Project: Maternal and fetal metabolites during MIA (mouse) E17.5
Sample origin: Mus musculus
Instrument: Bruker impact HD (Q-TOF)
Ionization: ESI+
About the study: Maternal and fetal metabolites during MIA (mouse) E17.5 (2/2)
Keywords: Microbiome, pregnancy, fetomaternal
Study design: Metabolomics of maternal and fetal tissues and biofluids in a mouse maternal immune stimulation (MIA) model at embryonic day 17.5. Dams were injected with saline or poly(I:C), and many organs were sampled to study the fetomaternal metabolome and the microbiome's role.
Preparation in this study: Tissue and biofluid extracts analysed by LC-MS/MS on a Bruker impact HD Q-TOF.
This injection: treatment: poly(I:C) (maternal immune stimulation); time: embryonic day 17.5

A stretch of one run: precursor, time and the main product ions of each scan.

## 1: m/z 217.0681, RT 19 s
217.069:100 98.918:6 127.034:5 172.105:5 128.070:4 182.118:3 192.998:3 147.016:3 114.042:3 195.995:3

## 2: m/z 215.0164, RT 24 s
215.014:100 193.004:14 172.957:10 84.957:9 131.932:8 111.000:7 113.020:7 100.996:7 149.942:6 127.047:6

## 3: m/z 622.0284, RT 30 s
622.026:100 329.961:16 540.011:14 393.971:12 248.916:11 558.011:10 134.052:7 351.953:7 477.987:7 289.936:6

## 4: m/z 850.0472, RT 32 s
807.999:100 850.049:60 675.976:26 563.968:18 809.000:17 676.975:7 806.695:7 237.965:7 789.992:6 810.038:6

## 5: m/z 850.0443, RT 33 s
808.005:100 850.042:25 809.012:12 675.988:9 655.979:6 543.960:6 409.949:5 565.016:4 563.963:4 807.902:4

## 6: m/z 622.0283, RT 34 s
622.029:100 269.938:12 477.986:11 558.003:9 539.999:8 291.935:5 160.967:5 395.965:5 550.447:5 423.910:4

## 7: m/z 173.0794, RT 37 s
173.080:100 84.959:26 149.940:14 95.960:12 137.985:12 148.050:11 166.047:11 98.982:10 114.952:10 150.018:9

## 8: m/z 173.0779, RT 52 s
84.959:100 150.017:47 125.992:35 173.079:34 143.993:31 149.941:21 143.968:20 162.007:16 153.014:11 154.976:11

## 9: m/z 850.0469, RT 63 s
808.001:100 850.046:65 808.995:19 675.985:11 655.969:7 183.950:6 807.898:5 236.961:5 173.995:5 563.973:5

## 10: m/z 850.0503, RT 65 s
807.996:100 850.046:47 808.998:20 655.979:11 675.980:11 543.957:9 361.920:4 454.955:4 612.812:4 807.925:4

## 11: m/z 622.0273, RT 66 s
622.031:100 558.025:12 245.934:8 527.844:5 393.967:4 267.936:4 246.926:4 314.934:4 410.906:4 227.929:3

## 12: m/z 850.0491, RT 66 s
807.997:100 850.046:22 808.983:17 809.025:12 675.993:11 245.934:8 563.961:8 359.945:7 543.952:7 236.959:6

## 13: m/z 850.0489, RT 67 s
808.003:100 850.052:40 809.007:19 675.975:11 339.939:5 523.959:5 557.896:5 183.951:4 212.920:4 568.420:4

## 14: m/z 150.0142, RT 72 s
150.013:100 84.960:21 132.002:16 88.012:6 92.896:5

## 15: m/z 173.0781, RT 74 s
173.077:100 84.958:68 143.997:29 125.987:24 120.980:17 162.003:16 128.020:13 143.976:12 116.965:11 166.988:10

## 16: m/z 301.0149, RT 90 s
221.060:100 223.058:28 185.080:24 186.090:17 222.064:17 276.076:14 204.035:12 301.017:11 283.262:10 168.077:10

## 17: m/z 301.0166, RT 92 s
221.060:100 186.090:28 223.055:27 185.081:26 222.066:17 187.095:8 221.017:7 184.075:6 294.082:6 130.086:6

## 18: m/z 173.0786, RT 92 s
173.078:100 150.011:54 165.013:24 149.064:14 132.009:11 85.027:10 162.006:9 125.976:9 84.958:8 143.995:7

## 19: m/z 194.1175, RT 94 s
194.116:100 135.047:42 164.981:22 89.058:15 184.056:13 121.085:13 135.076:13 100.993:12 185.133:12 162.055:10

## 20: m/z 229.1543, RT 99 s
229.152:100 116.067:58 86.097:47 181.951:21 204.970:21 183.111:18 119.975:16 206.093:16 205.036:15 199.094:14

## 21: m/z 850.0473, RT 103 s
807.999:100 850.049:45 675.978:25 808.994:22 655.974:8 810.006:8 212.925:7 563.962:7 175.987:7 845.844:7

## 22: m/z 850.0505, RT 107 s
808.000:100 850.040:34 675.980:17 808.984:9 807.917:8 807.871:7 655.975:7 675.023:6 254.033:6 696.000:5

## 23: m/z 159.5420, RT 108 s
105.034:100 113.963:21 156.949:15 139.024:14 148.035:12 104.997:11 157.043:11 130.962:11 141.951:11 118.940:9

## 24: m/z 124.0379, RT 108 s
124.038:100 84.960:9 91.940:6

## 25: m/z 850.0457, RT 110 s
808.003:100 850.037:24 808.994:18 675.985:15 187.068:7 676.990:6 523.955:5 182.050:5 722.472:5 188.067:5

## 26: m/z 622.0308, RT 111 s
622.028:100 476.011:11 129.101:10 393.973:8 538.776:6 244.929:6 548.303:6 577.869:5 247.928:5 515.116:5

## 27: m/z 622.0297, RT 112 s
622.031:100 540.006:14 455.982:8 413.977:8 274.927:7 285.956:7 351.953:7 393.974:6 618.942:6 477.996:6

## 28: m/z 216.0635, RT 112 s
216.061:100 192.998:24 175.109:19 211.010:19 179.108:17 173.071:13 188.995:13 165.001:12 195.063:12 129.073:12

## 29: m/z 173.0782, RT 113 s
173.077:100 150.014:39 104.013:14 131.997:12 93.064:10 146.998:10 131.928:9 135.925:9 130.966:8 137.066:8

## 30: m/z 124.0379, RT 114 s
124.039:100 100.032:7 110.995:6 113.959:6 80.044:5

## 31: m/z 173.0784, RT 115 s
173.076:100 150.015:63 149.941:25 132.005:24 131.933:21 128.104:20 146.057:17 151.940:13 149.992:12 118.989:12

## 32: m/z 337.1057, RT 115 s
337.101:100 162.054:33 327.131:16 312.874:12 186.998:11 220.011:11 175.112:10 223.092:9 184.987:9 247.989:8

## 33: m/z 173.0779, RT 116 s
173.079:100 132.100:65 150.014:65 149.938:59 128.110:36 156.100:27 86.096:27 122.022:15 131.927:13 146.060:12

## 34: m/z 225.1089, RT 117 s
225.110:100 142.959:16 201.990:14 172.965:11 158.023:10 111.986:9 121.100:9 156.983:9 159.949:8 109.101:8

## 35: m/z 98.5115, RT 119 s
87.003:100 90.947:57 91.019:54 96.005:51 96.116:20

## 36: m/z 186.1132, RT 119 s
83.085:100 186.110:86 111.079:43 113.964:13 163.964:11 84.089:10 163.939:10 158.990:10 138.111:9 125.989:9

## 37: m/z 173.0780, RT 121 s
173.076:100 150.012:87 76.038:23 149.939:14 131.933:11 99.079:10 166.983:10 125.063:9 154.094:9 137.097:8

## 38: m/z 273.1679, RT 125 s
273.169:100 263.035:10 219.064:10 242.025:9 137.024:9 93.067:9 151.981:8 235.053:8 99.041:8 111.039:8

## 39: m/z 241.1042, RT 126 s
241.103:100 165.006:10 221.013:8 84.956:8 186.998:8 200.035:8 216.996:8 196.111:7 163.114:7 163.045:6

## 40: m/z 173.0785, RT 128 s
173.078:100 150.014:29 149.938:13 132.005:10 101.060:7 155.043:7 149.978:7 155.964:6 90.902:6 115.957:6

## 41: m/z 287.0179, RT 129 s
285.129:100 156.011:28 285.022:20 287.018:11 109.048:7 158.008:7 163.032:5 186.993:4 149.977:4 89.059:4

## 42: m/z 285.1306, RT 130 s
285.131:100 156.010:25 108.042:7 210.007:5 111.120:4 185.040:4 130.013:4 140.147:4 164.022:4 125.130:3

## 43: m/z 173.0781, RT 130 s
173.078:100 150.013:61 132.003:19 100.982:11 122.017:7 143.997:7 153.965:7 131.931:7 149.943:6 127.002:6

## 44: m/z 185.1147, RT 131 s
185.115:100 163.115:51 127.092:16 143.931:11 161.967:11 141.965:10 147.071:10 170.041:10 144.996:10 166.056:10

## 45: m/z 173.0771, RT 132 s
173.079:100 150.013:67 131.933:26 149.936:17 167.952:15 132.004:13 151.981:12 168.030:10 148.974:9 127.040:8

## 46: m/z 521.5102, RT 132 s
498.494:100 507.503:57 442.999:20 509.996:20 74.965:19 310.975:18 199.073:16 503.153:15 226.919:12 287.107:12

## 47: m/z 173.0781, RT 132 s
173.078:100 150.017:46 149.941:18 99.044:15 132.005:12 88.016:12 162.006:9 130.068:8 126.974:7 97.995:7

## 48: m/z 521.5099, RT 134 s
507.501:100 498.497:58 246.161:17 326.120:17 509.994:16 363.883:16 407.952:15 510.512:15 452.000:15 518.993:15

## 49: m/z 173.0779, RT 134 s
173.078:100 150.014:69 132.003:23 149.939:23 131.930:13 119.088:8 143.051:7 113.098:7 149.919:7 167.950:6

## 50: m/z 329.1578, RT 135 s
329.156:100 228.990:28 199.112:23 167.023:22 163.202:20 89.059:19 176.074:19 296.955:19 176.100:18 241.988:18

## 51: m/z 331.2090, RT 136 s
331.210:100 329.169:8 329.194:6 109.100:6 149.063:6 185.029:6 300.031:5 247.927:4 146.043:4 259.965:4

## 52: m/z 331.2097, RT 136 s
331.209:100 329.195:12 109.906:6 296.116:6 195.109:6 149.058:5 258.163:5 307.116:5 130.967:4 190.080:4

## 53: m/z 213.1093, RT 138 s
213.109:100 125.985:21 172.957:11 195.144:11 144.013:9 84.961:9 195.123:6 170.995:5 149.939:5 162.008:4

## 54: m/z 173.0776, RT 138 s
173.078:100 150.014:61 132.003:12 128.022:10 163.001:8 84.960:7 90.901:7 160.055:7 109.076:7 149.943:6

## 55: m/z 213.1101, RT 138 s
213.109:100 125.987:19 102.967:11 189.989:10 103.021:9 131.932:9 206.934:8 145.997:7 149.941:7 185.004:7

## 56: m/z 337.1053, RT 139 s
337.103:100 335.170:18 171.024:14 307.094:12 85.098:11 293.150:11 293.996:11 217.064:10 296.919:10 203.147:10

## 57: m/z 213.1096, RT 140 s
213.109:100 131.929:21 143.995:21 84.959:17 172.955:10 209.155:8 161.998:7 164.054:7 200.103:6 173.062:6

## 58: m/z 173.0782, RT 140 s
150.014:100 173.078:87 122.020:17 131.916:15 151.018:14 149.945:13 171.074:13 167.956:12 136.183:11 137.980:11

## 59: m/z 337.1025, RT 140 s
337.105:100 331.899:17 238.937:15 306.128:14 277.216:14 319.151:14 131.001:12 295.195:10 87.043:10 151.098:10

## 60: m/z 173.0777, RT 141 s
173.077:100 150.014:39 132.002:24 149.939:16 131.929:14 130.970:11 130.064:9 128.105:8 148.983:8 84.960:6

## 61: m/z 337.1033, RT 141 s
337.106:100 335.053:38 334.984:19 335.175:15 239.017:14 279.961:14 335.211:13 151.021:13 230.954:11 154.918:10

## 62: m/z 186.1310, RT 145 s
163.113:100 186.129:59 181.126:36 127.095:26 182.126:18 75.025:15 176.088:12 181.948:11 162.037:11 164.113:10

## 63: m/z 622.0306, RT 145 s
622.029:100 558.020:14 540.010:12 242.924:7 552.045:6 326.978:5 457.985:5 289.938:5 504.452:5 608.688:5

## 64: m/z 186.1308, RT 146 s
163.112:100 186.130:58 181.126:49 84.961:26 181.165:19 180.992:18 136.963:17 82.027:13 157.011:13 145.099:12

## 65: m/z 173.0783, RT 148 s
173.076:100 150.015:47 149.940:30 132.004:14 149.056:14 102.977:14 130.968:13 169.065:11 160.976:10 126.996:8

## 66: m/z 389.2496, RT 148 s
389.250:100 256.912:4 387.239:3 311.088:3 323.084:3 143.043:3 351.869:3 95.054:3 171.928:2 335.137:2

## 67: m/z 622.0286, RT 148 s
622.030:100 227.925:11 331.961:8 539.997:6 245.936:5 329.961:5 289.943:5 393.978:5 313.207:4 278.984:4

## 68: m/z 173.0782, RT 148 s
150.014:100 173.076:91 131.933:14 130.941:12 122.018:11 132.027:11 149.058:11 104.012:9 149.940:9 161.048:8

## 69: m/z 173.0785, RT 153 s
173.078:100 150.015:33 149.940:21 151.941:11 132.003:10 151.025:9 129.068:7 148.976:7 149.921:6 84.961:5

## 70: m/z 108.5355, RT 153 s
87.003:100 78.000:45 95.013:38 90.950:22 106.010:14

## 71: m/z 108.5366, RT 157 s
86.007:100 90.022:70 96.008:58 99.012:53 87.004:49 95.997:43 105.012:43

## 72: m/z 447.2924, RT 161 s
447.291:100 445.286:16 417.848:11 187.150:10 269.024:9 196.917:9 209.112:9 253.012:9 414.055:8 129.088:8

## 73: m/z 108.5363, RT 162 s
96.008:100 87.004:55 99.016:24 105.013:19

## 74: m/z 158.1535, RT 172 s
158.152:100 131.975:14 86.096:13 141.955:12 84.956:9 87.044:9 111.042:9 111.117:9 149.017:7 85.066:7

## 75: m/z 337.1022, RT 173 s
337.104:100 301.067:12 165.008:11 285.021:11 127.024:11 228.997:11 135.108:10 292.024:9 192.986:9 125.022:8

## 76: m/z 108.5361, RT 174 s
95.012:100 96.008:85 98.016:64 90.905:41

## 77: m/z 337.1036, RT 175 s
337.101:100 143.087:11 335.161:11 194.849:10 87.044:10 298.112:10 335.221:9 272.163:8 233.900:8 195.118:8

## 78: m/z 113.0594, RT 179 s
113.059:100 101.025:10 96.008:6 90.948:5 100.941:4 84.015:4

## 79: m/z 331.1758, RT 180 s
113.060:100 216.024:13 253.041:13 141.130:12 179.108:12 187.127:12 239.098:11 262.980:11 162.917:11 303.072:11

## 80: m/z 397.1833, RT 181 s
397.181:100 395.242:13 378.096:13 192.073:11 124.988:10 255.145:10 356.984:10 151.988:9 355.119:9 329.212:9

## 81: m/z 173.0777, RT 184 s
173.079:100 150.015:32 131.930:25 149.943:18 132.000:11 155.990:10 150.898:9 167.953:9 121.095:8 149.979:6

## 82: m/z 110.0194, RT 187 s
87.003:100 96.008:100 99.012:31 106.019:29 98.013:19 95.015:12 88.023:11 110.019:8

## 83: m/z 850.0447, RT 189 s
807.997:100 850.051:25 809.002:19 675.981:10 234.966:8 129.105:7 451.955:7 655.968:7 807.907:5 807.687:5

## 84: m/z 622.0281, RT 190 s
622.025:100 413.976:11 437.184:11 559.204:10 475.987:8 559.180:8 126.000:7 167.025:7 204.967:7 356.020:7

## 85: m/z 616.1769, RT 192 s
616.178:100 557.162:40 498.149:24 558.164:11 614.180:8 499.148:8 497.136:5 555.168:4 559.170:2 500.154:2

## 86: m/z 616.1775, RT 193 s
616.178:100 557.164:31 498.152:16 558.168:10 614.185:7 499.156:6 497.147:4 555.168:2 559.178:2 483.126:2

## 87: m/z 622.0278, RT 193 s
622.029:100 619.190:14 559.165:14 477.983:13 558.016:12 500.162:11 291.935:10 267.938:10 549.849:9 619.115:7

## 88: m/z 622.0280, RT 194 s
622.030:100 619.188:20 618.192:16 499.141:11 475.988:10 309.947:9 351.955:7 500.149:7 539.987:6 620.204:6

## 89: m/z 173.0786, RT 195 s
173.078:100 150.013:55 149.939:23 161.066:10 152.017:10 106.024:8 131.996:8 167.951:8 90.905:8 97.062:8

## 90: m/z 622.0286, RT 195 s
622.027:100 619.199:14 245.936:14 618.176:9 477.993:9 560.155:8 331.952:8 487.095:7 269.929:6 221.948:5

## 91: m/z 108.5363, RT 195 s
96.009:100 87.004:95 86.010:63

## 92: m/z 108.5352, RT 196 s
96.009:100 87.005:44 99.949:24 86.006:16

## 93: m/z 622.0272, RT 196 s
622.030:100 540.007:14 619.179:7 245.942:7 204.976:6 618.180:6 393.966:6 557.995:6 329.964:5 619.138:5

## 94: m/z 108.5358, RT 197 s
87.005:100 96.010:44 87.021:32 77.997:17 94.019:15

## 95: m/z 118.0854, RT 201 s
118.086:100 106.014:4

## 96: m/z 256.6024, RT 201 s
135.080:100 107.084:42 254.098:39 236.093:26 169.049:23 245.092:15 254.053:15 251.033:14 195.985:12 203.025:11

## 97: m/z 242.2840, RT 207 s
153.029:100 98.978:97 138.984:80 132.043:77 213.082:69 185.012:66 206.026:66 181.121:57 226.930:37

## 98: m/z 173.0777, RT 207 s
173.078:100 150.015:71 132.004:27 131.930:23 149.012:21 149.032:13 94.064:11 149.937:8 148.942:8 167.950:5

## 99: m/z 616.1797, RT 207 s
616.177:100 614.162:56 498.146:33 572.151:26 557.159:22 558.164:14 485.152:10 574.148:9 513.132:9 573.168:9

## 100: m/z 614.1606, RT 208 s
614.168:100 572.145:75 557.159:73 528.177:49 573.151:47 558.169:47 499.158:46 498.149:41 526.142:35 586.166:34
